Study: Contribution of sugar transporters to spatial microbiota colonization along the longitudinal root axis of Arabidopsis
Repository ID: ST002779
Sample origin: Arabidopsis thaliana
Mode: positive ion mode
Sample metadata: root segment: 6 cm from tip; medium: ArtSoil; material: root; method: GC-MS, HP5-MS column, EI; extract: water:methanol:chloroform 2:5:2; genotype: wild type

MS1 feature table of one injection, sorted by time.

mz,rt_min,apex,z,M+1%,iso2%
223.105,12.09,1.1e4,-,-,-
224.107,12.09,3.1e3,-,-,-
282.119,12.09,3.1e3,-,-,-
193.075,12.10,5.6e3,-,-,-
282.117,12.10,2.8e3,-,-,-
207.050,12.12,2.9e3,-,-,-
192.126,12.14,7.4e3,-,-,-
218.111,12.15,1.4e4,-,-,-
82.068,12.15,1.2e4,-,-,-
83.076,12.15,1.0e4,-,-,-
94.069,12.15,9.0e3,-,-,-
192.128,12.15,8.1e3,-,-,-
69.071,12.15,7.4e3,-,-,-
170.106,12.15,6.4e3,1,19,-
93.072,12.15,5.9e3,-,-,-
91.057,12.15,5.0e3,1,12,-
97.092,12.15,5.0e3,-,-,-
134.100,12.15,4.8e3,1,15,-
81.068,12.15,4.2e3,-,-,-
122.101,12.15,4.1e3,1,13,-
95.086,12.15,3.8e3,-,-,-
62.019,12.15,3.6e3,-,-,-
109.093,12.15,2.9e3,-,-,-
110.100,12.15,1.4e4,1,11,-
80.051,12.15,1.0e4,-,-,-
108.084,12.15,8.5e3,-,-,-
67.056,12.15,6.5e3,-,-,-
185.130,12.15,5.4e3,1,13,6
97.093,12.15,4.2e3,-,-,-
219.111,12.15,3.2e3,-,-,-
136.117,12.15,4.8e3,-,-,-
217.115,12.21,4.5e3,-,-,-
133.041,12.21,2.4e3,-,-,-
86.045,12.22,4.6e3,-,-,-
89.045,12.22,3.7e3,-,-,-
197.118,12.22,7.7e3,1,22,-
333.149,12.22,3.9e3,-,-,-
286.188,12.22,2.8e3,-,-,-
204.107,12.23,3.3e3,-,-,-
285.072,12.24,4.2e3,1,22,-
226.134,12.25,4.3e3,1,25,-
117.041,12.26,1.4e4,1,12,8
257.203,12.26,7.7e3,1,20,9
129.043,12.26,4.7e3,-,-,-
211.009,12.27,3.4e3,1,16,10
126.021,12.30,2.7e3,-,-,-
217.115,12.31,2.4e3,-,-,-
323.196,12.32,9.4e3,1,30,12
591.202,12.34,3.1e3,1,61,45
341.032,12.34,2.6e3,1,31,24
271.094,12.35,3.3e3,-,-,-
281.061,12.38,1.9e4,1,27,17
415.052,12.38,6.6e3,-,-,-
384.969,12.38,3.2e3,-,-,-
133.047,12.38,3.1e3,-,-,-
416.053,12.38,3.1e3,-,-,-
245.111,12.38,1.9e4,1,21,11
267.009,12.38,8.4e3,1,23,-
326.980,12.38,6.4e3,1,32,23
231.131,12.38,4.8e3,-,-,-
207.040,12.38,4.6e3,-,-,-
73.126,12.38,3.5e3,-,-,-
189.082,12.38,2.8e3,-,-,-
69.032,12.38,5.8e3,-,-,-
130.072,12.40,2.6e3,-,-,-
105.035,12.44,2.3e3,-,-,-
204.107,12.48,2.8e3,-,-,-
217.114,12.51,1.0e4,-,-,-
103.060,12.51,3.6e3,1,15,-
218.115,12.51,3.0e3,-,-,-
245.111,12.52,5.6e3,-,-,-
221.093,12.53,2.5e3,-,-,-
202.079,12.54,1.3e4,-,-,-
72.041,12.54,3.8e3,-,-,-
172.098,12.54,2.9e3,-,-,-
203.090,12.54,2.6e3,-,-,-
74.049,12.54,2.0e4,-,-,-
258.131,12.54,1.6e4,-,-,-
131.079,12.54,1.5e4,-,-,-
218.111,12.54,1.5e4,-,-,-
100.061,12.54,1.5e4,-,-,-
202.080,12.54,1.3e4,-,-,-
159.089,12.54,1.2e4,-,-,-
189.099,12.54,9.1e3,-,-,-
117.083,12.54,8.0e3,-,-,-
333.160,12.54,6.9e3,1,33,21
348.184,12.54,6.8e3,1,33,15
215.111,12.54,6.0e3,-,-,-
243.108,12.54,5.9e3,-,-,-
133.087,12.54,5.7e3,-,-,-
142.088,12.54,5.6e3,-,-,-
190.103,12.54,5.4e3,-,-,-
128.057,12.54,5.2e3,-,-,-
259.130,12.54,4.6e3,-,-,-
61.013,12.54,4.3e3,1,11,17
114.077,12.54,4.0e3,-,-,-
316.134,12.54,4.0e3,1,31,14
219.112,12.54,3.7e3,-,-,-
144.055,12.54,3.5e3,-,-,-
118.080,12.54,3.5e3,-,-,-
244.098,12.54,3.0e3,-,-,-
143.076,12.54,3.0e3,-,-,-
169.084,12.54,3.0e3,-,-,-
150.058,12.54,2.7e3,-,-,-
103.019,12.54,2.3e3,-,-,-
305.152,12.54,2.3e3,1,34,-
216.100,12.55,3.7e3,-,-,-
271.092,12.55,2.9e3,-,-,-
100.025,12.55,2.3e3,-,-,-
257.113,12.60,5.1e3,-,-,-
197.139,12.60,5.0e3,-,-,-
212.164,12.60,2.8e3,-,-,-
155.091,12.60,3.2e3,-,-,-
323.199,12.61,2.7e3,-,-,-
174.119,12.62,7.7e3,1,15,-
217.115,12.65,1.0e4,-,-,-
218.116,12.65,2.6e3,-,-,-
197.140,12.65,5.3e3,1,18,-
155.091,12.65,3.4e3,-,-,-
212.164,12.65,2.9e3,-,-,-
189.083,12.70,3.8e3,-,-,-
143.058,12.70,2.7e3,-,-,-
217.115,12.70,1.6e4,1,21,11
103.060,12.70,6.8e3,1,12,-
307.168,12.70,6.6e3,1,26,-
133.041,12.70,2.3e3,-,-,-
129.043,12.71,3.9e3,-,-,-
169.110,12.71,3.8e3,-,-,-
204.107,12.71,3.4e3,-,-,-
117.041,12.71,3.4e3,-,-,-
187.121,12.71,3.1e3,-,-,-
303.155,12.71,3.1e3,-,-,-
72.041,12.73,2.9e3,-,-,-
139.074,12.73,4.3e3,-,-,-
275.137,12.73,3.9e3,-,-,-
130.070,12.73,3.5e3,-,-,-
229.127,12.74,7.4e3,-,-,-
158.076,12.74,7.2e3,-,-,-
90.076,12.74,6.6e3,-,-,-
145.098,12.74,3.4e3,-,-,-
140.061,12.74,3.1e3,-,-,-
155.105,12.74,1.6e4,-,-,-
157.090,12.74,1.2e4,-,-,-
74.048,12.74,1.0e4,-,-,-
83.063,12.74,8.5e3,-,-,-
116.057,12.74,8.4e3,-,-,-
131.077,12.74,7.3e3,-,-,-
84.047,12.74,1.3e4,-,-,-
133.040,12.74,2.8e3,-,-,-
258.113,12.75,2.7e3,-,-,-
220.103,12.75,4.1e3,-,-,-
224.100,12.77,3.3e3,-,-,-
166.074,12.77,3.0e3,-,-,-
199.133,12.77,2.6e3,-,-,-
221.142,12.78,5.0e3,1,21,9
292.233,12.78,9.3e3,1,23,7
261.176,12.78,2.9e3,-,-,-
165.079,12.78,2.5e3,-,-,-
288.132,12.79,6.9e3,1,24,-
306.161,12.79,7.8e3,1,33,18
217.114,12.79,6.6e3,-,-,-
101.045,12.79,3.0e3,-,-,-
231.099,12.79,2.7e3,-,-,-
218.115,12.79,2.6e3,-,-,-
155.055,12.79,5.5e3,-,-,-
259.126,12.79,2.3e3,-,-,-
275.170,12.80,6.5e3,1,24,-
171.100,12.80,2.8e3,-,-,-
147.180,12.81,4.3e3,-,-,-
67.056,12.82,3.0e3,-,-,-
123.121,12.83,6.0e3,-,-,-
69.072,12.83,5.7e3,-,-,-
81.072,12.83,3.6e3,-,-,-
95.088,12.83,2.8e3,-,-,-
231.131,12.83,4.6e3,-,-,-
137.137,12.83,3.9e3,-,-,-
109.105,12.83,2.9e3,-,-,-
179.186,12.83,2.4e3,-,-,-
82.078,12.83,2.3e3,-,-,-
83.087,12.83,4.3e3,-,-,-
160.085,12.84,2.5e3,-,-,-
189.083,12.84,2.4e3,-,-,-
204.108,12.84,2.4e3,-,-,-
345.149,12.86,4.8e3,1,31,20
309.145,12.86,3.6e3,1,33,14
245.112,12.86,3.1e3,1,27,15
255.096,12.86,3.4e3,-,-,-
309.147,12.86,3.3e3,-,-,-
174.119,12.87,3.3e3,-,-,-
319.167,12.88,2.3e3,-,-,-
272.159,12.89,2.6e3,-,-,-
142.085,12.90,5.2e3,-,-,-
161.069,12.90,5.1e3,-,-,-
75.107,12.90,4.9e3,-,-,-
129.075,12.91,1.6e4,-,-,-
129.041,12.91,1.3e4,-,-,-
117.041,12.91,1.3e4,1,13,15
243.130,12.91,1.0e4,-,-,-
133.018,12.91,9.6e3,-,-,-
133.050,12.91,9.5e3,-,-,-
171.089,12.91,9.4e3,1,14,-
143.057,12.91,8.1e3,-,-,-
81.036,12.91,7.8e3,-,-,-
103.059,12.91,7.4e3,1,13,-
155.060,12.91,6.7e3,-,-,-
103.023,12.91,6.6e3,-,-,-
69.033,12.91,4.8e3,-,-,-
317.153,12.91,4.8e3,1,33,-
89.044,12.91,3.8e3,1,14,-
245.114,12.91,3.8e3,-,-,-
116.033,12.91,3.2e3,-,-,-
127.059,12.91,3.0e3,-,-,-
113.045,12.91,2.8e3,-,-,-
169.075,12.91,2.7e3,-,-,-
244.129,12.91,2.4e3,-,-,-
72.041,12.91,2.4e3,-,-,-
207.040,12.96,1.5e4,-,-,-
295.114,12.96,1.2e4,1,31,19
281.061,12.96,1.0e4,1,29,18
369.135,12.96,6.4e3,1,39,24
341.030,12.96,6.3e3,-,-,-
326.980,12.96,3.3e3,-,-,-
209.035,12.96,2.8e3,-,-,-
355.082,12.96,2.4e3,1,39,21
208.040,12.96,3.5e3,-,-,-
217.115,12.97,1.0e4,1,24,11
191.098,12.97,6.4e3,1,18,-
157.076,12.97,3.2e3,-,-,-
156.088,12.98,2.7e3,-,-,-
197.139,13.00,8.5e3,1,19,3
155.090,13.00,4.6e3,-,-,-
212.163,13.00,4.6e3,1,13,-
204.106,13.01,3.0e3,-,-,-
131.087,13.05,3.0e3,-,-,-
430.198,13.06,2.4e3,-,-,-
299.082,13.10,3.0e3,1,30,-
185.078,13.13,1.6e4,-,-,-
159.073,13.13,8.3e3,-,-,-
126.036,13.13,7.7e3,-,-,-
145.059,13.13,7.5e3,-,-,-
61.011,13.13,5.9e3,-,-,-
93.043,13.13,4.5e3,-,-,-
227.148,13.13,4.0e3,-,-,-
65.039,13.13,3.4e3,-,-,-
163.084,13.13,2.6e3,-,-,-
187.211,13.13,2.3e3,-,-,-
153.051,13.13,1.8e4,-,-,-
63.025,13.13,1.7e4,-,-,-
203.102,13.13,1.7e4,-,-,-
333.174,13.13,1.6e4,-,-,-
78.037,13.13,1.4e4,-,-,-
143.062,13.13,1.3e4,-,-,-
160.081,13.13,1.3e4,-,-,-
142.060,13.13,1.0e4,-,-,-
229.116,13.13,1.0e4,-,-,-
62.017,13.13,1.0e4,-,-,-
422.231,13.13,9.7e3,1,37,21
144.052,13.13,9.6e3,-,-,-
114.042,13.13,9.2e3,-,-,-
221.094,13.13,8.9e3,-,-,-
115.048,13.13,8.0e3,-,-,-
104.060,13.13,8.0e3,-,-,-
88.030,13.13,7.8e3,-,-,-
306.159,13.13,7.7e3,-,-,-
90.046,13.13,7.6e3,-,-,-
140.055,13.13,7.1e3,-,-,-
334.173,13.13,6.9e3,1,27,9
158.073,13.13,6.8e3,-,-,-
99.024,13.13,6.7e3,-,-,-
113.043,13.13,6.5e3,-,-,-
87.025,13.13,6.4e3,-,-,-
150.058,13.13,5.5e3,-,-,-
207.041,13.13,5.3e3,1,22,15
134.050,13.13,5.3e3,-,-,-
64.025,13.13,4.9e3,-,-,-
170.074,13.13,4.5e3,-,-,-
81.037,13.13,3.4e3,-,-,-
86.018,13.13,3.2e3,-,-,-
105.053,13.13,3.2e3,-,-,-
161.086,13.13,3.1e3,-,-,-
148.178,13.13,2.4e3,-,-,-
201.118,13.13,2.4e3,-,-,-
317.154,13.13,1.5e4,1,35,-
278.156,13.13,7.4e3,-,-,-
291.137,13.13,7.2e3,1,32,20
395.207,13.13,5.1e3,1,37,21
305.152,13.13,4.6e3,-,-,-
279.154,13.13,4.1e3,1,21,-
175.066,13.13,4.0e3,-,-,-
230.118,13.13,3.8e3,-,-,-
72.041,13.13,3.7e3,-,-,-
151.046,13.13,3.6e3,-,-,-
83.055,13.13,3.0e3,-,-,-
80.016,13.13,2.4e3,-,-,-
98.020,13.14,3.0e3,-,-,-
175.118,13.14,2.3e3,-,-,-
174.119,13.14,1.1e4,-,-,-
302.135,13.23,4.3e3,1,29,-
392.188,13.23,5.7e3,1,38,19
295.092,13.26,1.0e4,1,24,-
279.061,13.26,4.0e3,1,24,33
305.152,13.27,4.7e3,-,-,-
394.199,13.29,5.0e3,1,39,-
189.083,13.29,3.8e3,1,22,-
217.080,13.29,1.6e4,1,24,10
205.115,13.29,8.8e3,-,-,-
117.039,13.29,6.2e3,-,-,-
319.164,13.29,2.6e3,-,-,-
204.106,13.30,2.9e3,-,-,-
333.149,13.30,2.8e3,-,-,-
78.026,13.30,7.3e3,-,-,-
117.075,13.30,1.1e4,-,-,-
116.068,13.30,5.6e3,-,-,-
161.104,13.30,2.5e3,-,-,-
103.020,13.30,2.3e3,-,-,-
297.109,13.33,2.8e3,-,-,-
126.021,13.33,2.5e3,-,-,-
129.076,13.36,1.1e4,-,-,-
259.127,13.36,7.8e3,1,27,12
349.180,13.36,6.9e3,1,32,-
69.033,13.36,4.8e3,-,-,-
159.089,13.36,4.0e3,1,12,13
231.130,13.36,3.1e3,-,-,-
173.105,13.36,2.9e3,-,-,-
187.086,13.36,2.6e3,-,-,-
203.099,13.36,2.4e3,-,-,-
243.107,13.38,1.5e4,1,21,-
341.141,13.38,2.8e3,-,-,-
186.104,13.38,2.6e3,-,-,-
171.082,13.38,1.7e4,1,19,-
100.060,13.38,5.4e3,-,-,-
257.112,13.38,2.5e3,-,-,-
103.060,13.39,1.0e4,-,-,-
189.088,13.39,6.3e3,1,23,-
393.190,13.39,3.8e3,-,-,-
277.156,13.39,3.1e3,-,-,-
430.200,13.39,2.8e3,1,42,26
307.168,13.39,8.7e3,1,31,16
319.166,13.39,6.0e3,1,34,15
394.196,13.39,5.9e3,-,-,-
157.074,13.39,4.6e3,-,-,-
129.041,13.39,4.5e3,-,-,-
143.058,13.39,4.0e3,-,-,-
305.150,13.39,3.2e3,-,-,-
511.241,13.39,3.0e3,1,51,29
395.196,13.39,2.8e3,-,-,-
347.164,13.39,2.3e3,-,-,-
205.114,13.39,1.1e4,-,-,-
117.041,13.39,6.4e3,-,-,-
511.236,13.39,3.5e3,1,43,24
305.147,13.39,3.2e3,-,-,-
133.039,13.40,4.7e3,-,-,-
357.126,13.41,1.9e4,1,30,14
315.114,13.41,6.8e3,1,26,-
445.164,13.41,4.8e3,1,38,28
370.135,13.41,3.6e3,1,28,19
211.009,13.41,3.3e3,-,-,-
387.157,13.41,2.6e3,-,-,-
392.189,13.43,8.6e3,-,-,-
362.199,13.43,1.9e4,1,31,15
100.061,13.43,1.8e4,-,-,-
301.169,13.43,1.7e4,-,-,-
204.119,13.43,1.7e4,-,-,-
83.063,13.43,1.5e4,-,-,-
188.099,13.43,1.5e4,-,-,-
273.153,13.43,1.5e4,-,-,-
140.065,13.43,1.1e4,-,-,-
112.061,13.43,9.2e3,-,-,-
227.144,13.43,8.9e3,-,-,-
61.013,13.43,8.8e3,-,-,-
216.097,13.43,6.6e3,-,-,-
132.077,13.43,5.9e3,-,-,-
172.081,13.43,5.8e3,-,-,-
228.135,13.43,4.7e3,-,-,-
90.075,13.43,4.7e3,-,-,-
146.092,13.43,4.2e3,-,-,-
98.047,13.43,3.9e3,-,-,-
211.114,13.43,3.7e3,-,-,-
275.139,13.43,3.5e3,-,-,-
86.046,13.43,3.3e3,-,-,-
214.090,13.43,3.0e3,-,-,-
202.112,13.43,3.0e3,-,-,-
160.083,13.43,2.7e3,-,-,-
162.118,13.43,2.6e3,-,-,-
154.078,13.43,2.5e3,-,-,-
102.051,13.43,2.3e3,-,-,-
142.073,13.44,1.5e4,-,-,-
132.037,13.44,1.1e4,-,-,-
84.047,13.44,1.1e4,-,-,-
72.041,13.44,1.0e4,-,-,-
115.049,13.44,9.5e3,-,-,-
272.145,13.44,9.0e3,-,-,-
205.117,13.44,8.3e3,-,-,-
126.077,13.44,5.6e3,-,-,-
213.096,13.44,3.8e3,-,-,-
167.069,13.44,3.8e3,-,-,-
274.152,13.44,3.7e3,-,-,-
60.031,13.44,3.6e3,-,-,-
100.026,13.44,3.6e3,-,-,-
190.093,13.44,2.5e3,-,-,-
